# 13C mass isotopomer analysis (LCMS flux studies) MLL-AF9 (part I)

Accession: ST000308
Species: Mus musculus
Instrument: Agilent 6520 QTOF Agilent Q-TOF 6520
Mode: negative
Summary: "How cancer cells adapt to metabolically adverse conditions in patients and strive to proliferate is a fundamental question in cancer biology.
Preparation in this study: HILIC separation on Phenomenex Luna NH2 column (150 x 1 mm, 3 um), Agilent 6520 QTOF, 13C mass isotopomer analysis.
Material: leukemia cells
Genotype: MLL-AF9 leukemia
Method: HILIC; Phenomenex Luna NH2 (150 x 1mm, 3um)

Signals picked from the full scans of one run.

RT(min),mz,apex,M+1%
2.37,781.509,1.4e3,-
2.37,164.035,1.3e3,-
2.39,334.054,4.8e3,-
2.39,852.554,2.3e3,47
2.39,380.976,1.4e3,-
2.41,826.534,3.8e3,43
2.41,586.363,3.8e3,34
2.41,251.032,2.2e3,-
2.41,153.991,2.1e3,-
2.41,754.513,2.1e3,68
2.41,241.084,2.1e3,-
2.41,612.416,1.9e3,-
2.41,494.969,1.6e3,-
2.41,330.976,1.6e3,-
2.41,804.546,1.5e3,-
2.41,130.991,1.4e3,-
2.41,430.973,1.4e3,-
2.42,782.512,5.0e3,52
2.42,790.592,3.6e3,-
2.42,832.560,2.3e3,-
2.42,589.381,1.8e3,-
2.42,620.425,1.7e3,-
2.44,756.495,2.5e3,47
2.44,614.399,2.4e3,-
2.44,699.493,2.1e3,-
2.44,497.251,2.0e3,-
2.44,708.443,1.7e3,-
2.44,777.558,1.5e3,-
2.44,141.015,1.3e3,-
2.46,820.613,4.1e3,-
2.46,848.644,3.2e3,-
2.46,812.539,3.1e3,-
2.46,539.252,2.9e3,-
2.46,806.561,2.8e3,51
2.46,834.570,2.7e3,-
2.46,703.538,2.3e3,-
2.46,836.568,2.2e3,-
2.46,633.489,2.0e3,-
2.46,684.430,1.9e3,-
2.46,230.985,1.8e3,-
